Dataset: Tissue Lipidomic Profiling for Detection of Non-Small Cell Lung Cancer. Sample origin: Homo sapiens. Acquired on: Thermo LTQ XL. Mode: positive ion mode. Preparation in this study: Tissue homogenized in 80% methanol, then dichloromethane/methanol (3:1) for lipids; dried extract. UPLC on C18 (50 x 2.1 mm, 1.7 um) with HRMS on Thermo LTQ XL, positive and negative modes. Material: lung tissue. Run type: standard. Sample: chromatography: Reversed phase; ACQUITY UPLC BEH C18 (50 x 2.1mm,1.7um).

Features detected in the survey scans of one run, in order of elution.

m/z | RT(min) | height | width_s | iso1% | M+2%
227.212 | 7.95 | 1.2e5 | 23 | - | -
867.515 | 7.95 | 9.8e4 | 17 | - | -
298.021 | 7.95 | 9.3e4 | 15 | - | -
661.538 | 7.99 | 2.0e5 | 8 | - | -
636.900 | 7.99 | 1.2e5 | 29 | - | -
776.579 | 7.99 | 1.1e5 | 34 | - | -
441.298 | 7.99 | 1.1e5 | 19 | - | -
295.227 | 7.99 | 1.0e5 | 11 | - | -
389.123 | 7.99 | 9.9e4 | 33 | - | -
190.979 | 7.99 | 9.8e4 | 11 | - | -
436.341 | 7.99 | 8.5e4 | 36 | - | -
802.596 | 8.02 | 1.7e5 | 99 | - | -
758.222 | 8.02 | 1.0e5 | 11 | - | -
152.082 | 8.02 | 9.4e4 | 21 | - | -
309.019 | 8.02 | 7.6e4 | 25 | - | -
734.591 | 8.05 | 1.2e5 | 102 | - | -
135.055 | 8.05 | 1.1e5 | 26 | - | -
651.567 | 8.05 | 9.9e4 | 44 | - | -
121.127 | 8.05 | 8.7e4 | 13 | - | -
363.330 | 8.05 | 8.5e4 | 13 | - | -
121.124 | 8.09 | 2.4e5 | 46 | - | -
448.303 | 8.09 | 1.1e5 | 66 | - | -
251.200 | 8.13 | 1.5e5 | 51 | - | -
562.517 | 8.13 | 1.3e5 | 11 | - | -
526.431 | 8.13 | 1.3e5 | 55 | - | -
131.162 | 8.13 | 1.2e5 | 53 | - | -
198.124 | 8.13 | 1.1e5 | 21 | - | -
267.095 | 8.13 | 1.1e5 | 111 | - | -
467.194 | 8.13 | 8.0e4 | 21 | - | -
585.533 | 8.16 | 2.6e5 | 11 | - | -
506.425 | 8.16 | 1.5e5 | 53 | - | -
540.536 | 8.16 | 1.4e5 | 11 | - | -
190.050 | 8.16 | 1.2e5 | 17 | - | -
332.220 | 8.16 | 1.1e5 | 15 | - | -
163.112 | 8.16 | 1.0e5 | 26 | - | -
220.106 | 8.16 | 1.0e5 | 11 | - | -
150.076 | 8.16 | 9.1e4 | 15 | - | -
563.551 | 8.20 | 4.3e5 | 11 | - | -
424.282 | 8.20 | 1.3e5 | 55 | - | -
306.300 | 8.23 | 1.4e5 | 313 | - | -
